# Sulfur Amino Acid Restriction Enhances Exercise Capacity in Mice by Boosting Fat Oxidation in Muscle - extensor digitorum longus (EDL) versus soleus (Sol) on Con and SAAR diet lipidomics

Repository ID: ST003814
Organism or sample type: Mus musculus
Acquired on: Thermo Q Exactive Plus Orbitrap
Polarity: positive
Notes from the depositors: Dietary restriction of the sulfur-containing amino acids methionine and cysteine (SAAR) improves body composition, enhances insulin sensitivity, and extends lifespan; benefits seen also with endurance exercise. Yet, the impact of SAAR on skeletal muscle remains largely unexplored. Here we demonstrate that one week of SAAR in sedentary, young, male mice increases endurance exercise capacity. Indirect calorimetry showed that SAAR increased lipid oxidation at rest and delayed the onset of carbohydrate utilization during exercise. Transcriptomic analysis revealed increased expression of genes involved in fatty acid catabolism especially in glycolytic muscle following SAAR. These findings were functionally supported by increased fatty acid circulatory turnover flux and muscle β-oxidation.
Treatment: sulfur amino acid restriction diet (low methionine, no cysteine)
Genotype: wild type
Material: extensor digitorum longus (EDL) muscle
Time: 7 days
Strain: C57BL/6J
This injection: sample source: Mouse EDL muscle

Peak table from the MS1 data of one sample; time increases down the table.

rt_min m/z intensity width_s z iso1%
13.75 513.304 8.0e4 23 - -
13.75 500.337 7.0e4 27 - -
13.77 886.508 2.2e5 6 - -
13.77 690.506 1.8e5 13 1 49
13.77 735.635 6.1e4 7 - -
13.79 831.558 3.1e5 13 - -
13.79 910.554 1.9e5 15 1 55
13.79 834.729 1.4e5 28 1 59
13.79 893.672 1.0e5 8 - -
13.79 701.027 7.2e4 13 - -
13.79 319.284 6.2e4 8 - -
13.82 923.685 1.4e5 10 1 67
13.82 740.578 8.6e4 62 - -
13.82 672.525 8.1e4 37 - -
13.84 796.525 2.5e5 11 1 40
13.84 807.291 2.4e5 10 - -
13.84 793.559 2.3e5 15 2 120
13.84 939.678 1.4e5 8 1 65
13.84 818.277 1.3e5 10 1 65
13.84 816.620 9.4e4 11 - -
13.84 875.684 8.3e4 8 - -
13.84 790.589 7.7e4 8 - -
13.86 806.061 1.4e5 14 - -
13.86 840.620 1.3e5 10 - -
13.86 760.238 7.1e4 7 - -
13.89 805.829 2.0e5 13 1 72
13.89 776.522 1.3e5 13 - -
13.89 355.299 7.6e4 6 - -
13.91 820.524 2.5e5 10 1 48
13.91 816.549 2.3e5 14 2 95
13.91 757.895 1.0e5 10 - -
13.91 886.553 9.2e4 8 - -
13.91 600.467 7.9e4 51 - -
13.91 645.626 7.4e4 15 - -
13.91 394.352 6.9e4 27 - -
13.91 710.685 5.3e4 10 - -
13.93 793.052 1.5e5 10 - -
13.93 783.270 1.2e5 13 1 51
13.93 700.642 1.0e5 14 - -
13.93 862.552 9.9e4 13 - -
13.93 914.530 9.4e4 7 - -
13.93 327.201 8.5e4 109 - -
13.93 767.407 7.4e4 8 - -
13.93 298.346 6.0e4 14 - -
13.96 651.343 1.6e5 11 - -
13.96 792.790 1.2e5 13 - -
13.96 865.527 9.5e4 21 - -
13.96 862.509 8.5e4 6 - -
13.96 982.889 6.9e4 10 - -
13.98 780.791 1.7e5 13 1 47
13.98 767.779 1.6e5 106 - -
13.98 889.528 1.4e5 10 - -
13.98 368.388 1.1e5 8 - -
13.98 429.372 1.1e5 8 - -
13.98 448.350 8.8e4 101 - -
13.98 620.491 7.9e4 38 - -
13.98 411.310 7.4e4 27 - -
13.98 528.410 7.0e4 62 - -
13.98 498.400 6.2e4 20 - -
13.98 380.336 5.9e4 17 - -
13.98 789.755 5.6e4 13 - -
13.98 369.351 5.4e4 6 - -
13.98 363.310 5.0e4 24 - -
14.00 814.536 3.4e5 10 1 42
14.00 792.553 2.6e5 10 - -
14.00 768.551 1.5e5 13 1 52
14.00 907.842 1.4e5 11 1 76
14.00 399.365 1.0e5 18 - -
14.00 675.677 9.1e4 103 - -
14.00 719.620 8.3e4 22 - -
14.00 830.056 8.1e4 18 - -
14.00 280.162 8.0e4 55 - -
14.00 279.231 7.5e4 55 - -
14.00 705.590 7.0e4 13 - -
14.00 794.806 7.0e4 6 - -
14.00 476.306 5.8e4 17 - -
14.00 313.273 5.4e4 20 - -
14.03 614.274 8.8e4 106 - -
14.03 577.469 8.2e4 17 - -
14.03 709.025 6.5e4 20 - -
14.03 749.686 6.0e4 17 - -
14.03 589.460 5.9e4 20 - -
14.03 764.705 5.8e4 10 - -
14.05 696.648 3.2e5 11 - -
14.05 846.541 1.5e5 8 1 48
14.05 769.684 7.3e4 20 - -
14.05 817.757 4.8e4 13 - -
14.07 771.707 3.4e5 11 1 52
14.07 830.770 2.5e5 14 1 62
14.07 695.643 2.5e5 10 - -
14.07 795.707 2.2e5 21 1 53
14.07 623.503 2.1e5 10 1 46
14.07 881.638 1.3e5 7 - -
14.07 834.218 1.2e5 7 - -
14.07 739.594 1.0e5 226 - -
14.07 915.543 9.8e4 11 - -
14.07 872.781 9.5e4 21 - -
14.07 756.746 9.0e4 101 - -
14.07 626.590 8.4e4 15 - -
14.07 882.599 8.1e4 8 - -
14.07 837.610 5.7e4 7 - -
14.07 700.634 5.2e4 11 - -
14.10 732.688 2.8e5 62 1 18
14.10 844.749 2.3e5 55 - -
14.10 802.477 1.7e5 11 1 49
14.10 858.765 1.7e5 34 1 56
14.10 710.713 1.3e5 99 1 57
14.10 809.721 1.1e5 17 1 74
14.10 289.292 8.7e4 86 - -
14.10 640.585 6.5e4 17 - -
14.10 272.185 5.7e4 7 - -
14.12 723.381 2.8e5 11 1 41
14.12 762.503 2.5e5 8 1 46
14.12 738.504 1.9e5 8 1 60
14.12 576.465 1.6e5 93 - -
14.12 786.707 1.0e5 44 - -
14.12 704.657 1.0e5 106 - -
14.12 701.027 7.4e4 28 - -
14.12 762.672 6.4e4 11 - -
14.14 861.747 2.1e5 93 - -
14.14 848.734 8.3e4 72 - -
14.14 893.464 7.8e4 10 - -
14.14 458.102 7.8e4 7 - -
14.14 724.712 6.6e4 32 - -
14.17 764.760 3.5e5 77 1 55
14.17 787.593 3.4e5 18 - -
14.17 794.508 1.5e5 8 - -
14.17 864.552 1.3e5 7 - -
14.17 828.755 8.8e4 102 - -
14.17 762.726 6.8e4 21 - -
14.19 768.681 2.0e5 101 - -
14.19 841.528 1.3e5 21 - -
14.19 775.738 1.3e5 103 - -
14.19 784.776 6.1e4 17 - -
14.22 669.619 1.1e5 63 - -
14.22 425.380 7.6e4 39 - -
14.22 284.331 7.4e4 59 - -
14.24 828.493 1.5e5 8 1 59
14.24 728.666 9.8e4 30 - -
14.26 761.723 1.6e5 101 - -
14.26 622.540 9.3e4 7 - -
14.26 862.751 7.8e4 56 - -
14.26 762.557 7.3e4 15 - -
14.26 751.071 5.7e4 14 - -
14.26 266.284 5.5e4 11 - -
14.29 761.677 2.6e5 25 - -
14.29 535.883 1.4e5 155 - -
14.29 858.601 1.3e5 10 1 64
14.29 764.574 6.5e4 7 - -
14.29 764.706 6.4e4 10 - -
14.29 840.775 6.2e4 41 - -
14.31 553.389 3.5e5 60 1 42
14.31 782.695 2.0e5 39 - -
14.31 835.732 1.4e5 65 - -
14.31 794.565 1.1e5 23 - -
14.31 940.284 8.5e4 6 - -
14.31 810.501 8.2e4 6 - -
14.31 749.686 7.7e4 46 - -
14.31 768.267 7.5e4 6 - -
14.33 862.535 2.3e5 7 1 56
14.33 874.760 1.5e5 99 - -
14.33 723.707 1.3e5 80 - -
14.33 938.285 1.2e5 8 - -
14.33 672.525 7.0e4 14 - -
14.36 860.744 3.5e5 97 - -
14.36 832.713 1.8e5 100 1 56
14.36 700.635 1.0e5 18 - -
14.36 757.622 9.6e4 8 - -
14.36 788.555 8.7e4 7 - -
14.38 732.661 2.0e5 106 1 52
14.38 761.255 1.4e5 11 - -
14.38 429.372 1.3e5 13 - -
14.38 818.637 1.1e5 7 - -
14.38 991.937 7.2e4 8 - -
14.38 626.591 6.7e4 17 - -
14.38 799.666 5.2e4 18 - -
14.40 771.575 2.7e5 7 2 101
14.40 864.569 1.9e5 11 1 44
14.40 877.699 9.5e4 8 - -
14.40 774.542 8.1e4 6 - -
14.40 645.628 7.8e4 28 - -
14.40 740.599 5.4e4 15 - -
14.43 840.525 2.3e5 11 - -
14.43 733.622 1.7e5 8 1 41
14.43 744.591 1.6e5 13 1 46
14.43 537.915 8.5e4 104 - -
14.43 842.526 7.8e4 15 - -
14.43 692.523 7.5e4 10 - -
14.43 747.709 7.2e4 10 - -
14.45 436.342 3.4e5 104 - -
14.45 816.589 3.2e5 10 1 52
14.45 768.589 2.3e5 13 1 45
14.45 892.297 7.9e4 6 - -
14.45 770.733 7.4e4 27 - -
14.47 691.598 2.6e5 14 1 42
14.47 519.441 2.5e5 8 1 27
14.47 782.713 1.7e5 69 - -
14.47 728.603 9.2e4 8 - -
14.47 528.410 6.8e4 35 - -
14.47 827.697 5.3e4 10 - -
14.50 816.553 3.0e5 10 1 46
14.50 800.519 1.8e5 10 1 51
14.50 798.765 1.3e5 99 - -
14.50 580.602 9.6e4 10 - -
14.50 413.381 9.5e4 49 - -
14.50 814.572 8.7e4 17 - -
14.50 904.692 6.0e4 41 - -
14.52 745.622 2.9e5 10 1 49
14.52 818.606 1.4e5 10 - -
14.52 538.882 1.1e5 110 - -
14.52 823.603 1.1e5 13 - -
14.52 724.729 1.0e5 100 - -
14.52 266.284 8.6e4 21 - -
14.52 650.005 8.1e4 103 - -
14.52 730.539 8.0e4 7 - -
14.52 471.213 6.7e4 11 - -
14.52 502.337 4.8e4 10 - -
14.52 451.302 4.8e4 11 - -
14.54 786.483 1.5e5 10 1 53
14.54 517.472 1.4e5 10 - -
14.54 505.473 7.9e4 7 - -
14.54 607.508 7.2e4 7 - -
14.54 492.395 5.7e4 24 - -
14.57 414.269 1.8e5 99 - -
14.57 655.318 1.3e5 10 - -
14.57 866.568 8.9e4 8 - -
14.57 463.425 7.7e4 6 - -
14.57 544.457 7.2e4 10 - -
14.57 269.099 5.6e4 13 - -
14.59 794.605 2.9e5 11 1 52
14.59 754.538 1.1e5 8 - -
14.59 771.712 8.4e4 37 - -
14.59 877.469 6.5e4 7 - -
14.59 723.381 6.5e4 13 - -
14.59 627.476 5.0e4 11 - -
14.61 722.506 1.1e5 23 1 53
14.61 437.446 7.6e4 93 - -
14.61 259.282 7.5e4 80 - -
14.61 799.768 6.9e4 15 - -
14.61 261.130 6.8e4 49 - -
14.61 589.948 5.6e4 7 - -
14.64 740.520 2.4e5 10 1 34
14.64 798.601 1.3e5 20 - -
14.64 908.238 9.5e4 6 - -
14.64 804.553 9.1e4 10 - -
14.64 751.071 6.5e4 7 - -
14.64 784.777 6.1e4 14 - -
14.64 688.984 4.7e4 17 - -
14.66 538.519 1.3e5 8 - -
14.66 749.587 1.2e5 6 - -
14.66 756.327 1.1e5 23 - -
14.66 726.610 6.5e4 25 - -
14.66 701.028 5.7e4 10 - -
14.66 616.462 5.4e4 20 - -
14.66 378.212 5.1e4 8 - -
14.68 914.541 1.6e5 10 - -
14.68 584.473 8.8e4 56 - -
14.68 715.645 8.7e4 59 - -
14.68 272.185 6.3e4 42 - -
14.68 577.469 6.0e4 28 - -
14.68 516.208 5.5e4 11 - -
14.71 838.611 2.3e5 10 - -
14.71 941.559 2.1e5 11 1 64
14.71 872.556 2.1e5 8 1 52
14.71 857.083 1.4e5 7 - -
14.71 818.507 1.4e5 10 1 47
14.71 427.396 1.0e5 37 - -
14.71 835.372 9.1e4 7 - -
14.71 646.379 5.6e4 10 - -
14.73 833.084 1.5e5 8 - -
14.73 824.557 1.0e5 8 - -
14.73 866.540 8.7e4 8 - -
14.73 848.555 8.3e4 10 - -
14.73 762.558 7.6e4 20 - -
14.73 679.635 7.5e4 44 - -
14.73 859.768 6.0e4 17 - -
14.75 720.590 2.6e5 13 1 54
14.75 757.701 2.3e5 104 - -
14.75 844.580 9.7e4 8 2 111
14.78 761.677 2.6e5 44 - -
14.78 794.507 1.1e5 8 - -
14.78 893.560 1.0e5 17 1 58
14.78 613.566 9.3e4 14 - -
14.78 888.776 9.2e4 89 - -
14.78 344.315 7.4e4 66 - -
14.78 728.666 7.0e4 13 - -
14.78 640.586 6.5e4 20 - -
14.80 739.703 2.8e5 99 - -
14.80 394.346 1.2e5 15 - -
14.80 917.560 9.6e4 7 - -
14.80 772.613 8.4e4 69 - -
14.80 783.716 8.1e4 56 - -
14.80 890.540 7.4e4 7 - -
14.80 630.593 5.8e4 10 - -
14.83 860.616 2.2e5 13 1 65
14.83 842.569 2.2e5 8 1 54
14.83 752.560 1.3e5 7 1 55
14.83 820.581 1.2e5 24 1 60
14.83 796.582 1.0e5 10 - -
14.85 817.721 1.6e5 104 - -
14.85 778.722 1.5e5 100 - -
14.85 875.763 9.9e4 100 - -
14.85 987.888 5.6e4 14 - -
14.87 741.687 1.7e5 14 - -
14.87 626.591 7.3e4 14 - -
14.87 827.697 7.3e4 17 - -
14.90 834.728 2.1e5 28 - -
14.90 793.268 1.1e5 7 - -
14.90 560.394 1.1e5 15 - -
14.90 500.337 1.1e5 92 - -
14.90 446.290 8.6e4 15 - -
14.90 441.412 5.8e4 15 - -
14.92 781.693 3.4e5 70 - -
14.92 859.601 2.4e5 8 - -
14.92 811.702 2.4e5 69 1 55
14.92 909.669 2.4e5 11 1 59
14.92 564.535 1.9e5 10 1 36
14.92 607.391 1.8e5 10 1 49
14.92 879.658 1.5e5 11 1 72
14.92 891.658 1.4e5 7 - -
14.92 865.643 1.3e5 8 - -
14.92 787.704 1.0e5 105 - -
14.92 518.347 8.9e4 13 - -
14.92 620.492 7.5e4 20 - -
14.92 506.347 7.2e4 10 - -
14.92 431.242 7.0e4 47 - -
14.94 705.613 1.5e5 10 1 70
14.94 556.493 1.2e5 21 - -
14.94 791.839 1.0e5 10 - -
14.94 371.326 9.7e4 101 - -
14.94 816.754 9.3e4 99 - -
14.94 600.468 8.8e4 45 - -
14.94 831.774 8.4e4 52 - -
14.94 313.273 7.5e4 42 - -
14.94 589.948 7.2e4 21 - -
14.94 751.072 6.2e4 14 - -
14.97 753.763 3.2e5 104 - -
14.97 642.603 1.6e5 11 - -
14.97 799.693 1.3e5 25 - -
14.97 694.496 1.0e5 8 - -
14.97 706.562 9.8e4 30 - -
14.97 967.880 6.1e4 17 - -
14.97 804.717 5.6e4 18 - -
14.99 791.733 2.1e5 102 1 34
14.99 712.680 1.5e5 8 - -
14.99 763.703 1.2e5 103 - -
14.99 316.284 1.1e5 108 - -
14.99 698.665 1.1e5 11 - -
14.99 627.533 8.3e4 6 - -
14.99 721.645 8.0e4 8 - -
14.99 647.644 7.3e4 24 - -
14.99 701.026 6.8e4 34 - -
14.99 341.174 6.0e4 25 - -
14.99 731.657 5.4e4 40 - -
15.01 777.718 3.4e5 103 - -
15.01 604.497 2.6e5 99 1 37
15.01 724.681 2.3e5 11 1 40
15.01 739.748 2.1e5 104 - -
15.01 690.263 1.1e5 13 - -
15.01 647.558 9.4e4 13 - -
15.01 921.494 8.9e4 15 - -
15.01 709.025 8.2e4 75 - -
15.01 528.517 7.0e4 13 - -
15.01 418.279 6.2e4 42 - -
15.04 840.551 1.3e5 10 1 43
15.04 794.607 1.2e5 10 1 61
15.04 654.650 8.4e4 13 - -
15.04 788.517 8.4e4 13 - -
15.04 672.525 6.4e4 14 - -
15.06 550.217 2.5e5 10 1 40
15.06 772.631 1.7e5 8 1 63
15.06 784.583 1.5e5 14 1 63
15.06 547.399 1.2e5 11 - -
15.06 478.280 9.5e4 103 - -
15.06 595.589 9.2e4 7 - -
15.06 719.620 6.7e4 53 - -
15.06 256.263 6.5e4 66 - -
15.08 582.593 2.8e5 13 1 43
15.08 770.761 1.2e5 99 - -
15.08 746.704 1.1e5 68 - -
15.08 530.403 7.6e4 26 - -
15.08 609.592 6.3e4 11 - -
15.11 818.605 2.4e5 11 1 67
15.11 834.375 1.7e5 10 - -
15.11 582.509 1.6e5 27 - -
15.11 819.375 1.2e5 6 - -
15.11 633.532 7.0e4 31 - -
15.13 817.555 3.0e5 8 - -
15.13 873.422 2.0e5 11 - -
15.13 838.533 1.3e5 7 - -
15.13 450.357 9.1e4 99 - -
15.13 746.507 9.1e4 8 - -
15.13 616.462 6.3e4 20 - -
15.13 424.217 5.9e4 7 - -
15.15 800.616 2.3e5 18 1 52
15.15 824.616 2.0e5 10 1 49
15.15 646.011 7.3e4 68 - -
15.15 764.558 6.7e4 7 - -
15.15 284.294 6.4e4 23 - -
15.15 432.280 6.3e4 20 - -
